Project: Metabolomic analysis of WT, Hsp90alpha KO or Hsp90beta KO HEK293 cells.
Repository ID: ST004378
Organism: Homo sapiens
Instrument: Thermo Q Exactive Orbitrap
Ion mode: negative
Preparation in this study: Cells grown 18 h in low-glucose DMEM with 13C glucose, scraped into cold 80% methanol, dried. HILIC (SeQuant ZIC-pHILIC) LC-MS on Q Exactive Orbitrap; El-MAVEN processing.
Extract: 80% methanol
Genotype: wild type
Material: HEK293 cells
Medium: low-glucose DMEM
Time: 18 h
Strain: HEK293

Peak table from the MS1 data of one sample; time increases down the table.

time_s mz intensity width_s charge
349 180.034 3.0e4 13 -
350 144.103 1.1e5 23 -
350 187.109 6.4e4 19 -
350 243.062 5.8e4 18 -
353 195.087 2.0e5 15 -
353 135.012 5.1e4 18 -
353 213.124 3.4e4 28 -
355 151.061 1.7e5 24 -
355 327.081 1.4e5 14 -
355 291.083 6.8e4 14 -
355 119.039 3.9e4 38 -
355 154.071 3.3e4 17 -
356 409.084 7.1e4 15 -
356 236.992 3.4e4 95 -
358 308.073 1.6e5 14 -
358 177.023 4.8e4 14 -
359 387.102 3.2e4 10 -
360 161.082 5.7e4 18 -
360 217.119 5.0e4 22 -
361 167.066 6.1e4 18 -
361 119.031 3.9e4 23 -
363 227.087 1.5e5 15 -
364 404.970 3.3e4 24 -
365 283.029 2.2e5 35 -
365 204.971 1.3e5 34 -
365 365.031 1.1e5 28 -
365 345.015 5.6e4 30 -
367 305.023 1.1e5 32 -
367 352.105 6.9e4 48 -
367 463.012 6.0e4 28 -
367 285.026 3.6e4 32 -
368 116.929 3.0e5 28 -
369 256.996 1.0e5 35 -
369 192.958 9.0e4 42 -
369 176.981 5.0e4 32 -
369 284.990 4.9e4 38 -
369 209.004 3.9e4 122 -
369 374.992 3.7e4 26 -
369 301.980 3.6e4 28 -
369 117.929 3.3e4 32 -
